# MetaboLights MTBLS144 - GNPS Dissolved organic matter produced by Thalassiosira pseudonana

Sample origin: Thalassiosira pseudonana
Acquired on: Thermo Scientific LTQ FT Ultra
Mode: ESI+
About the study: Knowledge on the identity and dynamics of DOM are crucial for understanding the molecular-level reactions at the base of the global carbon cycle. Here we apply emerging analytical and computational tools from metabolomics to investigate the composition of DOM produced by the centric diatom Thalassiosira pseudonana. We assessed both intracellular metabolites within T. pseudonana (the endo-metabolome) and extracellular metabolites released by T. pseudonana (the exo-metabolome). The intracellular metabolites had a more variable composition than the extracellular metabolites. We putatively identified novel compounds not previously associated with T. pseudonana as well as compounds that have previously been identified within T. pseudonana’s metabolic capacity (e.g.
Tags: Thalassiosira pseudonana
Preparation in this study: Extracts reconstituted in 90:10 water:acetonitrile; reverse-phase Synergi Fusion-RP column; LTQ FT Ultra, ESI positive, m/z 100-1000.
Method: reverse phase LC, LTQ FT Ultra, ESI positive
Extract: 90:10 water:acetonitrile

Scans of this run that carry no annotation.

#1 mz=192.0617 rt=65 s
149.9064, int 1.000; 150.9110, int 0.896; 144.9739, int 0.240; 154.9443, int 0.073; 155.9489, int 0.057; 136.0626, int 0.034; 146.0973, int 0.021; 147.0632, int 0.020

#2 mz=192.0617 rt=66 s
150.9431, int 1.000; 149.8598, int 0.449; 144.9373, int 0.132; 155.9891, int 0.079; 154.8986, int 0.071; 136.0644, int 0.025

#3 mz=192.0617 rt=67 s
150.9286, int 1.000; 149.9156, int 0.347; 144.9876, int 0.111; 154.8895, int 0.082; 155.9840, int 0.071; 135.9236, int 0.039

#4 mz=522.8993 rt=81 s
454.7502, int 1.000; 272.8268, int 0.777; 386.7637, int 0.636; 340.7394, int 0.472; 318.8753, int 0.087; 454.1062, int 0.083; 205.0026, int 0.058; 226.8304, int 0.056; 408.8342, int 0.028; 455.8269, int 0.022

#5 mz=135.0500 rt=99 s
63.0524, int 1.000; 73.0863, int 0.302; 86.0777, int 0.106

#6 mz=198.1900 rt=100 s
80.9593, int 1.000; 82.9713, int 0.329; 156.8775, int 0.131; 97.0554, int 0.108; 155.9693, int 0.048; 107.1331, int 0.047; 155.1001, int 0.043; 95.1316, int 0.036; 157.8820, int 0.031; 111.1333, int 0.028

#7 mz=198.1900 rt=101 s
80.9137, int 1.000; 82.9893, int 0.353; 157.0071, int 0.212; 97.0484, int 0.109; 155.9789, int 0.074; 107.0919, int 0.061; 157.9320, int 0.048; 93.1317, int 0.048; 121.0640, int 0.047; 114.1391, int 0.041

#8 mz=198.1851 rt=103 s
80.9224, int 1.000; 82.9722, int 0.432; 156.9372, int 0.321; 69.0006, int 0.132; 156.0513, int 0.104; 158.0037, int 0.094; 113.9329, int 0.079; 155.1725, int 0.061; 152.0567, int 0.058; 128.1154, int 0.050

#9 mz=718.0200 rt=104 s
502.8036, int 1.000; 499.4638, int 0.995; 501.3585, int 0.946; 502.0191, int 0.728; 446.8366, int 0.574; 450.2646, int 0.568; 445.2505, int 0.543; 500.4149, int 0.510; 395.1770, int 0.467; 662.3309, int 0.453

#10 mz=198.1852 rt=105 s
80.9924, int 1.000; 156.8929, int 0.509; 83.0075, int 0.405; 97.0626, int 0.228; 155.9687, int 0.177; 95.0226, int 0.134; 93.0819, int 0.109; 157.9327, int 0.107; 128.1044, int 0.089; 121.0549, int 0.082

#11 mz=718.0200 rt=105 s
502.9675, int 1.000; 502.1206, int 0.749; 500.2956, int 0.563; 501.1789, int 0.461; 446.9473, int 0.460; 499.7361, int 0.429; 445.1486, int 0.281; 394.8187, int 0.226; 504.7777, int 0.215; 497.4154, int 0.211

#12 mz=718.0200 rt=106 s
502.2864, int 1.000; 446.4928, int 0.728; 500.9640, int 0.711; 447.5050, int 0.560; 448.6553, int 0.425; 498.5846, int 0.381; 502.9949, int 0.325; 503.5211, int 0.299; 505.1602, int 0.294; 497.5098, int 0.239

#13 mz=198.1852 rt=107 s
80.9852, int 1.000; 156.9129, int 0.629; 83.0478, int 0.537; 97.0455, int 0.312; 155.9937, int 0.238; 93.0880, int 0.134; 121.0508, int 0.131; 137.1103, int 0.123; 107.1221, int 0.119; 95.0721, int 0.118

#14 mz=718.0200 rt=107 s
502.9087, int 1.000; 499.8069, int 0.781; 502.1329, int 0.771; 500.7363, int 0.755; 449.0042, int 0.604; 498.9786, int 0.553; 503.7609, int 0.474; 504.3078, int 0.452; 446.7053, int 0.451; 451.8011, int 0.441

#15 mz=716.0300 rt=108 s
498.5847, int 1.000; 499.9062, int 0.862; 444.7826, int 0.784; 502.3362, int 0.576; 497.6692, int 0.507; 501.5132, int 0.503; 448.5223, int 0.367; 497.1261, int 0.343; 503.4309, int 0.336; 445.4952, int 0.333

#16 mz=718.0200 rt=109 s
502.3810, int 1.000; 447.3832, int 0.739; 500.8524, int 0.674; 499.9289, int 0.494; 503.9172, int 0.408; 445.3361, int 0.379; 499.2213, int 0.337; 449.7932, int 0.336; 448.9810, int 0.323; 446.3766, int 0.297

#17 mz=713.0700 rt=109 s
498.2550, int 1.000; 442.8998, int 0.542; 496.9555, int 0.441; 496.1527, int 0.430; 499.9595, int 0.406; 445.3958, int 0.394; 497.5728, int 0.355; 495.3687, int 0.351; 499.0706, int 0.239; 442.2061, int 0.238

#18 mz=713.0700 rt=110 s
497.5544, int 1.000; 443.2877, int 0.708; 495.9654, int 0.696; 444.9761, int 0.625; 444.3746, int 0.546; 442.4192, int 0.462; 446.7670, int 0.354; 494.8191, int 0.311; 498.2538, int 0.308; 441.6829, int 0.256

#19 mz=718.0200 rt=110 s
445.0088, int 1.000; 501.3535, int 0.869; 503.0688, int 0.836; 502.1242, int 0.741; 500.4135, int 0.687; 448.1063, int 0.500; 446.8187, int 0.474; 498.3703, int 0.436; 447.3967, int 0.383; 449.6616, int 0.379

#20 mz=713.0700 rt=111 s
444.7289, int 1.000; 498.0399, int 0.837; 445.3812, int 0.621; 443.3000, int 0.529; 497.4252, int 0.471; 495.8535, int 0.434; 496.5728, int 0.424; 446.3678, int 0.338; 447.3188, int 0.260; 441.6799, int 0.246

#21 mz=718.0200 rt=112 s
446.6509, int 1.000; 447.5416, int 0.986; 499.5361, int 0.936; 501.7228, int 0.936; 502.2914, int 0.699; 449.4358, int 0.679; 503.8945, int 0.655; 500.2969, int 0.626; 445.1840, int 0.597; 445.9167, int 0.586

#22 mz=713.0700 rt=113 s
445.3939, int 1.000; 498.1639, int 0.902; 499.7885, int 0.778; 497.4318, int 0.699; 443.5449, int 0.643; 447.3246, int 0.595; 442.3916, int 0.585; 495.3620, int 0.398; 446.4219, int 0.342; 442.9920, int 0.298

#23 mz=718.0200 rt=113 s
447.0666, int 1.000; 499.8036, int 0.964; 448.1541, int 0.959; 503.2957, int 0.928; 501.2571, int 0.875; 446.3475, int 0.780; 500.4146, int 0.727; 504.4198, int 0.706; 502.0316, int 0.675; 444.9241, int 0.618

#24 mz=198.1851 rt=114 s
156.8903, int 1.000; 81.0728, int 0.773; 96.9666, int 0.513; 83.0465, int 0.507; 107.0797, int 0.344; 156.0112, int 0.325; 93.0207, int 0.276; 111.0139, int 0.239; 114.0208, int 0.224; 155.0161, int 0.220

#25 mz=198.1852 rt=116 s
83.0385, int 1.000; 156.9659, int 0.834; 80.9473, int 0.770; 156.0146, int 0.531; 97.0966, int 0.471; 155.1210, int 0.380; 128.1390, int 0.358; 121.1250, int 0.329; 107.1041, int 0.290; 114.1024, int 0.273

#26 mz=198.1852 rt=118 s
156.9293, int 1.000; 80.9791, int 0.709; 83.0815, int 0.648; 156.0526, int 0.531; 96.9948, int 0.387; 121.0894, int 0.336; 155.0468, int 0.273; 69.0790, int 0.248; 93.1012, int 0.238; 107.0497, int 0.210

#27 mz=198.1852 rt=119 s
157.0020, int 1.000; 80.9531, int 0.593; 83.0425, int 0.520; 97.0746, int 0.426; 155.9182, int 0.399; 107.0613, int 0.207; 69.0361, int 0.204; 154.9660, int 0.173; 95.0572, int 0.160; 93.1303, int 0.158

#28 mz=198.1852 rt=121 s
156.8941, int 1.000; 81.0614, int 0.568; 155.9818, int 0.430; 83.0000, int 0.383; 93.0397, int 0.287; 155.1234, int 0.220; 69.0691, int 0.183; 161.0243, int 0.174; 100.1231, int 0.168; 111.0855, int 0.161

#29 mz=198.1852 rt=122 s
156.8544, int 1.000; 81.0953, int 0.422; 83.0778, int 0.360; 155.9925, int 0.342; 107.0232, int 0.308; 97.1128, int 0.300; 93.1003, int 0.160; 111.1451, int 0.152; 155.0643, int 0.142; 121.0959, int 0.141

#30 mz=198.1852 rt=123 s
156.9238, int 1.000; 96.9877, int 0.394; 80.9303, int 0.318; 83.1124, int 0.308; 155.9410, int 0.275; 121.0466, int 0.172; 155.0793, int 0.149; 163.2034, int 0.129; 93.1134, int 0.125; 95.0329, int 0.125

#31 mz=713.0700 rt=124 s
444.4042, int 1.000; 497.1934, int 0.949; 498.0957, int 0.936; 442.5157, int 0.757; 445.1531, int 0.750; 443.4043, int 0.631; 495.5816, int 0.544; 499.1560, int 0.509; 499.9746, int 0.464; 496.3889, int 0.381

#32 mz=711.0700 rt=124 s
495.8284, int 1.000; 443.2670, int 0.838; 497.5633, int 0.580; 442.0201, int 0.504; 445.2652, int 0.479; 494.4670, int 0.379; 493.1879, int 0.368; 498.1446, int 0.316; 444.0357, int 0.309; 496.6987, int 0.301

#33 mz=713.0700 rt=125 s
445.2108, int 1.000; 442.9900, int 0.581; 497.7045, int 0.562; 498.3321, int 0.473; 496.8872, int 0.405; 444.4045, int 0.379; 495.4672, int 0.373; 443.6551, int 0.308; 442.3255, int 0.276; 499.5833, int 0.261

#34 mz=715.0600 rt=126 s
445.4018, int 1.000; 497.0719, int 0.830; 499.7565, int 0.693; 446.8841, int 0.619; 497.8987, int 0.597; 501.3665, int 0.478; 447.5286, int 0.476; 498.4744, int 0.458; 500.5318, int 0.357; 446.1854, int 0.350

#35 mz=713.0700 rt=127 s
443.2404, int 1.000; 445.0779, int 0.958; 497.7569, int 0.865; 444.2341, int 0.840; 498.5131, int 0.644; 495.3630, int 0.574; 445.7434, int 0.496; 446.8103, int 0.448; 496.0688, int 0.392; 497.1194, int 0.360

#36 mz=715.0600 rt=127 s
445.4564, int 1.000; 499.4036, int 0.892; 500.2882, int 0.832; 497.5855, int 0.670; 447.3937, int 0.497; 498.5165, int 0.467; 443.1836, int 0.428; 496.7082, int 0.415; 501.2328, int 0.317; 495.8792, int 0.278

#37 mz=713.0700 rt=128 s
445.2280, int 1.000; 443.1794, int 0.742; 497.8275, int 0.719; 444.2480, int 0.648; 499.4923, int 0.439; 497.1631, int 0.432; 500.1629, int 0.381; 446.8044, int 0.286; 442.4156, int 0.279; 447.4622, int 0.240

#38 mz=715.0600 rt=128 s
445.3609, int 1.000; 499.3418, int 0.969; 497.5602, int 0.878; 498.2991, int 0.839; 447.3716, int 0.813; 446.2635, int 0.761; 444.1672, int 0.644; 444.8355, int 0.543; 443.3217, int 0.492; 500.0113, int 0.470

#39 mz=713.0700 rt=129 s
444.8444, int 1.000; 443.8834, int 0.898; 442.9664, int 0.887; 497.8235, int 0.845; 496.5997, int 0.510; 446.5246, int 0.507; 447.3746, int 0.501; 495.4006, int 0.487; 442.1338, int 0.431; 498.4371, int 0.322

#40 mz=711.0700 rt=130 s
496.3003, int 1.000; 442.7596, int 0.783; 443.4511, int 0.551; 441.3885, int 0.531; 444.8477, int 0.520; 495.4488, int 0.495; 498.1410, int 0.484; 442.1304, int 0.436; 497.6072, int 0.288; 497.0847, int 0.274

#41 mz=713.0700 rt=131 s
497.3141, int 1.000; 498.0010, int 0.946; 443.2938, int 0.831; 446.9415, int 0.775; 444.9662, int 0.714; 496.4018, int 0.672; 499.3604, int 0.603; 445.5103, int 0.516; 493.8449, int 0.490; 444.4300, int 0.374

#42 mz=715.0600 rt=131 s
497.8062, int 1.000; 500.7018, int 0.995; 447.4578, int 0.923; 445.4027, int 0.851; 446.6840, int 0.728; 498.7948, int 0.703; 499.9695, int 0.671; 499.4542, int 0.602; 446.0807, int 0.521; 496.3627, int 0.459

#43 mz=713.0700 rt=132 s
444.8850, int 1.000; 497.4774, int 0.921; 443.4948, int 0.681; 442.7639, int 0.680; 495.7158, int 0.679; 498.3169, int 0.624; 499.5873, int 0.590; 496.5088, int 0.453; 444.2119, int 0.357; 446.7596, int 0.335

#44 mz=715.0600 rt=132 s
499.6645, int 1.000; 444.4179, int 0.948; 445.2183, int 0.743; 500.5136, int 0.696; 447.1605, int 0.603; 447.7742, int 0.481; 445.9533, int 0.375; 443.4947, int 0.371; 494.8028, int 0.355; 496.8773, int 0.321

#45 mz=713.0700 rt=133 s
497.6648, int 1.000; 445.0422, int 0.993; 499.9238, int 0.840; 444.4213, int 0.757; 499.1957, int 0.731; 498.3054, int 0.727; 496.2386, int 0.716; 442.0418, int 0.688; 497.0765, int 0.631; 442.7243, int 0.583

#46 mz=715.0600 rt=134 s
499.7172, int 1.000; 447.0605, int 0.894; 445.9875, int 0.873; 498.3486, int 0.661; 447.7330, int 0.582; 443.6660, int 0.553; 496.8014, int 0.542; 495.9020, int 0.499; 500.4982, int 0.493; 442.0478, int 0.420

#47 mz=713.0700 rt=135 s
444.8777, int 1.000; 443.4249, int 0.624; 497.8947, int 0.516; 499.3734, int 0.433; 495.2227, int 0.386; 495.9618, int 0.385; 442.7628, int 0.352; 499.9805, int 0.349; 445.7754, int 0.334; 498.4120, int 0.329

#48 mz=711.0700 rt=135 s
443.4229, int 1.000; 444.8479, int 0.642; 497.4267, int 0.580; 496.0316, int 0.560; 442.8372, int 0.551; 445.4530, int 0.526; 494.5508, int 0.424; 441.7660, int 0.367; 441.0545, int 0.354; 495.2231, int 0.326

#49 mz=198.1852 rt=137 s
156.8816, int 1.000; 97.1207, int 0.520; 83.0684, int 0.508; 160.8585, int 0.392; 155.9572, int 0.370; 80.9892, int 0.356; 107.1059, int 0.319; 163.1192, int 0.294; 93.0378, int 0.267; 121.0693, int 0.231

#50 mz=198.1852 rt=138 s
156.9084, int 1.000; 156.0416, int 0.514; 97.0053, int 0.412; 93.0230, int 0.330; 106.9941, int 0.321; 81.0675, int 0.309; 100.0102, int 0.234; 160.9825, int 0.221; 95.0475, int 0.219; 121.0529, int 0.194

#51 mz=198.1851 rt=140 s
156.9061, int 1.000; 155.9928, int 0.431; 97.1090, int 0.403; 81.0196, int 0.384; 93.0983, int 0.348; 161.0730, int 0.260; 154.9664, int 0.251; 95.0768, int 0.248; 121.0560, int 0.200; 141.0595, int 0.156

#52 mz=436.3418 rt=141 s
391.0306, int 1.000; 149.0200, int 0.106; 279.0652, int 0.027

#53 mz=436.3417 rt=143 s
391.0559, int 1.000; 148.9931, int 0.109; 278.9294, int 0.069; 167.1252, int 0.026; 395.7086, int 0.025; 260.8696, int 0.022

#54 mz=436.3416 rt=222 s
391.0485, int 1.000; 148.9780, int 0.103; 278.7304, int 0.067; 167.0237, int 0.026

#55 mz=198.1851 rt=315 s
156.9834, int 1.000; 155.9656, int 0.669; 83.1171, int 0.351; 107.1199, int 0.233; 121.1181, int 0.203; 93.0048, int 0.190; 100.1074, int 0.158; 69.0809, int 0.157; 95.0948, int 0.145; 154.9728, int 0.136

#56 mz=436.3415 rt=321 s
390.9825, int 1.000; 390.3912, int 0.185; 149.1541, int 0.101; 278.8838, int 0.046

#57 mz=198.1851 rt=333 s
156.9120, int 1.000; 155.9433, int 0.668; 83.0708, int 0.310; 97.0878, int 0.278; 155.0422, int 0.246; 107.0410, int 0.151; 69.0366, int 0.106; 128.0377, int 0.093; 157.9386, int 0.092; 141.1242, int 0.081

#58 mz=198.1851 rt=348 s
156.9358, int 1.000; 155.9571, int 0.512; 83.0798, int 0.203; 97.0110, int 0.189; 107.1147, int 0.155; 155.1273, int 0.121; 121.0852, int 0.120; 140.9953, int 0.076; 163.1930, int 0.076; 161.1176, int 0.069

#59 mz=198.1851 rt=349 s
156.8772, int 1.000; 155.9774, int 0.597; 83.0919, int 0.260; 107.0643, int 0.243; 81.0794, int 0.200; 155.0264, int 0.192; 121.1263, int 0.161; 100.1032, int 0.124; 111.0750, int 0.116; 139.0741, int 0.113

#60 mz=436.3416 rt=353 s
391.0800, int 1.000; 149.0167, int 0.103; 278.9313, int 0.052; 394.4321, int 0.025; 288.9330, int 0.023

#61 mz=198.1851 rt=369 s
156.9109, int 1.000; 156.0316, int 0.504; 97.0729, int 0.351; 155.1399, int 0.171; 107.0106, int 0.160; 81.0435, int 0.145; 95.1131, int 0.141; 93.0652, int 0.129; 114.1320, int 0.116; 71.0725, int 0.080

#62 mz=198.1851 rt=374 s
156.9342, int 1.000; 155.9796, int 0.526; 97.0920, int 0.325; 83.0829, int 0.252; 107.0940, int 0.241; 121.0906, int 0.150; 93.0953, int 0.145; 69.0541, int 0.139; 141.0850, int 0.123; 155.1694, int 0.114

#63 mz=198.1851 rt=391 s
156.9468, int 1.000; 155.9154, int 0.460; 97.1338, int 0.265; 83.0770, int 0.172; 95.0347, int 0.157; 161.1285, int 0.140; 81.0449, int 0.135; 121.0714, int 0.124; 154.9482, int 0.075; 128.1384, int 0.067

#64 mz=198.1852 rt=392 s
156.9494, int 1.000; 155.9751, int 0.504; 83.0461, int 0.298; 154.9905, int 0.175; 107.1477, int 0.139; 121.1560, int 0.121; 141.1609, int 0.119; 138.0644, int 0.109; 128.0587, int 0.098; 163.1354, int 0.095

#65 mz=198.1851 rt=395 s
156.9168, int 1.000; 155.9896, int 0.440; 97.0414, int 0.334; 83.0861, int 0.307; 81.0761, int 0.180; 95.0798, int 0.170; 111.1467, int 0.155; 154.9463, int 0.092; 128.1177, int 0.081; 135.1604, int 0.074

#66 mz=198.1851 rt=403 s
156.9359, int 1.000; 155.8871, int 0.732; 83.1086, int 0.316; 97.0632, int 0.268; 155.1251, int 0.224; 121.0743, int 0.211; 95.0353, int 0.138; 161.1330, int 0.130; 107.1183, int 0.122; 141.0847, int 0.098

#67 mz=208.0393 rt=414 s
160.9982, int 1.000; 166.8335, int 0.443; 165.9455, int 0.217; 151.0121, int 0.106; 162.0101, int 0.059; 89.0561, int 0.057; 163.0116, int 0.057; 179.0615, int 0.049; 167.8946, int 0.044; 73.0776, int 0.033

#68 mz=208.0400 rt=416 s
160.9090, int 1.000; 166.8834, int 0.424; 166.1287, int 0.298; 145.0619, int 0.085; 161.9590, int 0.083; 151.1958, int 0.072; 89.0690, int 0.063; 162.8536, int 0.063; 149.1683, int 0.040; 132.9756, int 0.035

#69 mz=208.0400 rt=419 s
160.9656, int 1.000; 166.7931, int 0.605; 165.8888, int 0.129; 150.9975, int 0.086; 161.9578, int 0.073; 163.0385, int 0.070; 164.9151, int 0.041; 73.0959, int 0.032; 178.0010, int 0.031; 131.1536, int 0.026

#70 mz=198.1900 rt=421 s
156.9386, int 1.000; 155.9593, int 0.562; 97.0947, int 0.257; 83.0736, int 0.256; 95.0608, int 0.143; 93.0330, int 0.129; 107.0506, int 0.109; 161.0462, int 0.108; 141.1181, int 0.106; 121.1374, int 0.105

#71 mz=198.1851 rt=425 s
156.9424, int 1.000; 155.9661, int 0.658; 97.0380, int 0.230; 161.0527, int 0.210; 121.1360, int 0.185; 69.0845, int 0.139; 100.0245, int 0.136; 81.1172, int 0.132; 157.8942, int 0.130; 141.1138, int 0.106

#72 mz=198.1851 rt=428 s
156.9321, int 1.000; 155.9791, int 0.560; 95.0798, int 0.193; 81.1068, int 0.142; 93.0901, int 0.126; 111.1466, int 0.124; 100.1343, int 0.095; 141.1579, int 0.092; 160.9875, int 0.077; 125.1537, int 0.074

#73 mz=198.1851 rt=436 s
156.9492, int 1.000; 155.9628, int 0.452; 97.1081, int 0.298; 107.1436, int 0.186; 160.9790, int 0.137; 95.1292, int 0.118; 138.0353, int 0.111; 111.0829, int 0.102; 69.0558, int 0.097; 114.1249, int 0.091

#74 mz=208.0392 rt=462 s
166.8449, int 1.000; 160.9496, int 0.984; 166.0012, int 0.186; 163.0183, int 0.170; 162.0689, int 0.100; 167.9529, int 0.091; 133.0539, int 0.090; 149.1503, int 0.068; 151.1413, int 0.063; 180.1910, int 0.056

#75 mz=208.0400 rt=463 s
160.9958, int 1.000; 166.8290, int 0.757; 165.9661, int 0.161; 164.8881, int 0.108; 133.1125, int 0.092; 161.8991, int 0.086; 151.0477, int 0.082; 162.9802, int 0.076; 179.1116, int 0.055; 123.0905, int 0.030

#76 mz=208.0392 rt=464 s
160.9701, int 1.000; 166.8480, int 0.628; 166.0802, int 0.412; 151.1315, int 0.112; 162.1164, int 0.086; 162.8867, int 0.069; 178.9981, int 0.054; 165.1411, int 0.053; 145.1552, int 0.040; 168.0692, int 0.033

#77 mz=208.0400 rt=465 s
161.0036, int 1.000; 166.8420, int 0.605; 165.9427, int 0.188; 151.0748, int 0.124; 162.9733, int 0.118; 178.8973, int 0.105; 131.0634, int 0.078; 161.8911, int 0.074; 178.0719, int 0.047; 152.0832, int 0.032

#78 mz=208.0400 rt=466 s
160.9254, int 1.000; 166.8450, int 0.539; 165.9816, int 0.107; 162.0428, int 0.087; 179.1215, int 0.079; 165.0586, int 0.057; 133.1660, int 0.040; 152.0572, int 0.032; 148.0180, int 0.029; 162.9168, int 0.028

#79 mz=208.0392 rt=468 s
160.9658, int 1.000; 166.8366, int 0.626; 166.0189, int 0.263; 161.9758, int 0.130; 150.9864, int 0.080; 165.0405, int 0.046; 163.0778, int 0.045; 149.0119, int 0.044; 167.7982, int 0.033; 144.0788, int 0.028

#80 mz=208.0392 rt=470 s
160.9733, int 1.000; 166.1671, int 0.441; 166.9422, int 0.420; 162.0393, int 0.113; 165.1983, int 0.080; 163.0000, int 0.079; 149.0845, int 0.077; 178.1661, int 0.068; 151.1486, int 0.044; 145.1630, int 0.041

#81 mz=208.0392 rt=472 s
160.9775, int 1.000; 162.9183, int 0.105; 164.9016, int 0.097; 133.1401, int 0.067; 162.0363, int 0.061; 178.7950, int 0.047; 151.1445, int 0.034; 145.1460, int 0.027; 167.8986, int 0.026; 126.0221, int 0.024

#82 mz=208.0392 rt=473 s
160.9748, int 1.000; 166.9317, int 0.461; 179.1070, int 0.114; 133.1100, int 0.076; 89.0973, int 0.076; 165.1051, int 0.070; 162.0607, int 0.061; 163.0403, int 0.059; 150.9717, int 0.057; 147.1598, int 0.052

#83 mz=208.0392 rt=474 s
160.9755, int 1.000; 166.8275, int 0.696; 166.0320, int 0.245; 151.0830, int 0.155; 133.0708, int 0.107; 162.0664, int 0.080; 178.9353, int 0.071; 148.9903, int 0.059; 89.0428, int 0.052; 131.0073, int 0.051

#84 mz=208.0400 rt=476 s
161.0177, int 1.000; 166.8404, int 0.725; 166.0143, int 0.184; 162.0316, int 0.146; 73.0663, int 0.071; 163.1182, int 0.067; 165.0377, int 0.061; 167.9050, int 0.045; 177.8175, int 0.045; 178.9775, int 0.045

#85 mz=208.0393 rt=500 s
160.9681, int 1.000; 166.9145, int 0.729; 166.0804, int 0.247; 161.9626, int 0.134; 145.0938, int 0.106; 179.0396, int 0.098; 165.2095, int 0.070; 167.9303, int 0.060; 163.0255, int 0.044; 178.0100, int 0.042

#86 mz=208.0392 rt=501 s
160.9733, int 1.000; 166.8098, int 0.683; 165.9783, int 0.258; 178.9113, int 0.085; 162.1594, int 0.071; 147.0197, int 0.045; 164.1706, int 0.045; 149.0200, int 0.036; 177.9995, int 0.034; 163.0874, int 0.032

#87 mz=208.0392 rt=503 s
160.9818, int 1.000; 166.9248, int 0.644; 166.0596, int 0.195; 162.9837, int 0.084; 151.1396, int 0.081; 145.0372, int 0.055; 179.1046, int 0.051; 162.0914, int 0.042; 133.0874, int 0.036; 165.0521, int 0.034

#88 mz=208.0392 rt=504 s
160.9648, int 1.000; 166.8329, int 0.673; 165.9719, int 0.199; 165.1548, int 0.166; 162.1296, int 0.067; 145.1172, int 0.057; 163.2134, int 0.056; 133.0584, int 0.049; 171.8216, int 0.047; 179.0189, int 0.044

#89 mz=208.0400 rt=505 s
160.9210, int 1.000; 166.8758, int 0.827; 166.1023, int 0.541; 161.9982, int 0.173; 89.0397, int 0.111; 151.1968, int 0.094; 133.1721, int 0.090; 163.0201, int 0.076; 164.9106, int 0.055; 127.1392, int 0.038

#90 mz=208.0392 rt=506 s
160.9575, int 1.000; 165.9588, int 0.237; 151.1518, int 0.083; 162.9455, int 0.078; 145.0276, int 0.065; 161.9768, int 0.058; 151.8324, int 0.046; 127.1098, int 0.044; 167.9554, int 0.041; 174.9644, int 0.040

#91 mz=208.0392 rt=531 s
160.9389, int 1.000; 166.9783, int 0.670; 165.9115, int 0.451; 161.9059, int 0.115; 151.0816, int 0.087; 163.0240, int 0.079; 89.1199, int 0.073; 178.0127, int 0.052; 133.1468, int 0.042; 149.1054, int 0.040

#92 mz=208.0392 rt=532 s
160.9550, int 1.000; 166.7931, int 0.750; 165.9713, int 0.287; 179.1075, int 0.149; 165.0362, int 0.098; 161.9620, int 0.065; 151.0791, int 0.065; 163.1194, int 0.052; 133.0660, int 0.042; 71.0279, int 0.032

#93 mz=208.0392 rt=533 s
166.8783, int 1.000; 161.0044, int 0.880; 165.9459, int 0.216; 165.1006, int 0.104; 162.0322, int 0.104; 151.0546, int 0.099; 163.0393, int 0.094; 127.0765, int 0.073; 148.9371, int 0.064; 174.9931, int 0.064

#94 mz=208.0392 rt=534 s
160.9539, int 1.000; 166.8360, int 0.809; 166.0108, int 0.284; 161.9888, int 0.111; 163.0614, int 0.088; 165.1479, int 0.084; 133.0917, int 0.068; 89.0502, int 0.060; 145.1517, int 0.050; 151.1591, int 0.046

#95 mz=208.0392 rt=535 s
160.9695, int 1.000; 166.8634, int 0.809; 166.0163, int 0.296; 161.9993, int 0.115; 163.0022, int 0.076; 179.1035, int 0.066; 133.0195, int 0.066; 151.1198, int 0.057; 131.1569, int 0.038; 154.0759, int 0.029

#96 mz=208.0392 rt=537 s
161.0219, int 1.000; 165.9273, int 0.299; 165.0669, int 0.123; 162.9978, int 0.100; 149.1967, int 0.097; 151.0929, int 0.090; 167.8545, int 0.081; 178.9235, int 0.081; 174.8431, int 0.059; 127.1236, int 0.050

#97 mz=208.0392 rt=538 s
160.9464, int 1.000; 166.8353, int 1.000; 165.9239, int 0.473; 151.0465, int 0.118; 178.1983, int 0.109; 163.1175, int 0.074; 179.8434, int 0.059; 89.0185, int 0.051; 162.0329, int 0.048; 165.0701, int 0.043

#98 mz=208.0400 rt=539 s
160.9727, int 1.000; 166.9008, int 0.869; 165.9915, int 0.248; 151.0758, int 0.110; 178.8383, int 0.091; 163.1431, int 0.088; 127.1067, int 0.070; 133.0480, int 0.064; 149.0196, int 0.052; 161.9081, int 0.050

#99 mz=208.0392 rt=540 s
160.9447, int 1.000; 166.9555, int 0.792; 166.0266, int 0.384; 179.0296, int 0.119; 162.0788, int 0.119; 175.2135, int 0.104; 127.0905, int 0.094; 133.0702, int 0.073; 149.1355, int 0.061; 151.0616, int 0.052

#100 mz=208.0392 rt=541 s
160.9829, int 1.000; 166.8445, int 0.814; 166.0300, int 0.317; 165.1432, int 0.114; 163.0665, int 0.096; 133.0068, int 0.086; 167.8257, int 0.057; 151.1078, int 0.055; 127.0054, int 0.053; 175.0600, int 0.052

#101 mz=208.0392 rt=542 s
160.9557, int 1.000; 166.9864, int 0.668; 166.1924, int 0.536; 151.0941, int 0.121; 179.0129, int 0.102; 145.1840, int 0.099; 162.9975, int 0.075; 89.0871, int 0.054; 162.1053, int 0.043; 141.1482, int 0.031

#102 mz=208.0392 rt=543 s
160.9500, int 1.000; 166.8316, int 0.792; 165.9579, int 0.225; 151.0912, int 0.099; 89.1168, int 0.071; 133.1107, int 0.070; 161.9556, int 0.066; 165.0693, int 0.054; 163.0568, int 0.053; 167.9124, int 0.046

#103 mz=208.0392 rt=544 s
160.9463, int 1.000; 166.9158, int 0.646; 166.1170, int 0.246; 162.1595, int 0.102; 163.0640, int 0.086; 133.1663, int 0.065; 180.0674, int 0.050; 165.1234, int 0.046; 89.0625, int 0.045; 151.0821, int 0.037

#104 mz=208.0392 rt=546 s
160.9870, int 1.000; 166.8364, int 0.644; 166.0279, int 0.248; 178.7894, int 0.072; 151.0002, int 0.061; 162.0442, int 0.057; 163.0719, int 0.049; 145.0261, int 0.047; 127.0849, int 0.038; 165.1330, int 0.028

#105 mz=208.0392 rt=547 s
160.9510, int 1.000; 166.8353, int 0.831; 165.9102, int 0.331; 178.8663, int 0.105; 151.1053, int 0.092; 162.1175, int 0.067; 127.0611, int 0.064; 147.0795, int 0.043; 131.1365, int 0.037; 180.1733, int 0.033

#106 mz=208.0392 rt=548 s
161.0117, int 1.000; 166.8367, int 0.970; 166.0315, int 0.346; 151.1106, int 0.128; 127.0552, int 0.077; 167.9721, int 0.071; 161.9844, int 0.070; 165.1582, int 0.070; 163.1179, int 0.055; 149.1119, int 0.042

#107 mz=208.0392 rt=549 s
160.9702, int 1.000; 166.8799, int 0.981; 166.0376, int 0.407; 151.0636, int 0.131; 162.0345, int 0.089; 179.1179, int 0.067; 88.9550, int 0.066; 162.9646, int 0.060; 145.1107, int 0.057; 164.8744, int 0.056

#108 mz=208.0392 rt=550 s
160.9692, int 1.000; 166.8414, int 0.901; 165.9566, int 0.430; 162.0075, int 0.147; 151.0882, int 0.118; 164.9925, int 0.111; 133.1689, int 0.089; 162.9951, int 0.071; 130.8569, int 0.062; 145.1752, int 0.051

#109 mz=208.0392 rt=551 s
160.9732, int 1.000; 166.0198, int 0.418; 163.0354, int 0.157; 127.1333, int 0.096; 133.0976, int 0.096; 145.1332, int 0.095; 175.0783, int 0.061; 161.9880, int 0.061; 151.0394, int 0.057; 178.9535, int 0.055

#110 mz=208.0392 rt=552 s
161.0736, int 1.000; 166.8665, int 0.759; 165.9742, int 0.274; 162.0390, int 0.078; 178.8727, int 0.075; 162.9586, int 0.075; 132.9981, int 0.072; 150.9743, int 0.067; 164.9471, int 0.054; 145.1720, int 0.039

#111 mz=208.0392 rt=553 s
166.9515, int 1.000; 160.9885, int 0.875; 166.0258, int 0.388; 162.0447, int 0.128; 151.0950, int 0.116; 163.1196, int 0.091; 179.0890, int 0.043; 180.1827, int 0.036; 164.0729, int 0.035; 88.9546, int 0.031

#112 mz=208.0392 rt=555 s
160.9779, int 1.000; 166.8444, int 0.777; 166.0260, int 0.557; 161.9697, int 0.100; 163.0607, int 0.063; 167.9971, int 0.062; 179.1721, int 0.061; 131.1411, int 0.058; 149.1113, int 0.044; 164.9802, int 0.043

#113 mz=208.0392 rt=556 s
166.9556, int 1.000; 160.9760, int 0.938; 165.9598, int 0.354; 165.0354, int 0.077; 145.1255, int 0.074; 162.0948, int 0.060; 151.1340, int 0.054; 175.7862, int 0.044; 127.1675, int 0.043; 168.0424, int 0.041

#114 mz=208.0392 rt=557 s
160.9235, int 1.000; 166.8271, int 0.896; 165.8677, int 0.297; 151.1720, int 0.111; 89.0351, int 0.065; 162.9577, int 0.063; 165.0791, int 0.061; 162.0025, int 0.058; 175.1179, int 0.054; 180.0233, int 0.043

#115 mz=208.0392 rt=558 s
166.9043, int 1.000; 160.9195, int 0.974; 165.9760, int 0.269; 178.8738, int 0.121; 162.0695, int 0.119; 151.1313, int 0.115; 163.0157, int 0.083; 133.1038, int 0.066; 165.0043, int 0.041; 177.9664, int 0.037

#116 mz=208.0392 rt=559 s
166.8847, int 1.000; 160.9716, int 0.912; 166.0233, int 0.359; 151.1880, int 0.121; 163.0559, int 0.072; 133.1256, int 0.070; 89.1033, int 0.041; 165.1215, int 0.039; 127.1617, int 0.036; 145.0920, int 0.033

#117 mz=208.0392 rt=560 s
160.9995, int 1.000; 166.7986, int 0.674; 165.9755, int 0.383; 164.9701, int 0.201; 151.1328, int 0.126; 161.8070, int 0.114; 163.1258, int 0.057; 133.1698, int 0.049; 107.1251, int 0.037; 73.1001, int 0.034

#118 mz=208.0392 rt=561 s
166.8810, int 1.000; 160.9544, int 0.971; 166.0858, int 0.364; 151.1019, int 0.101; 163.0081, int 0.086; 162.1634, int 0.085; 132.9849, int 0.083; 165.0737, int 0.065; 131.1262, int 0.053; 152.0155, int 0.035
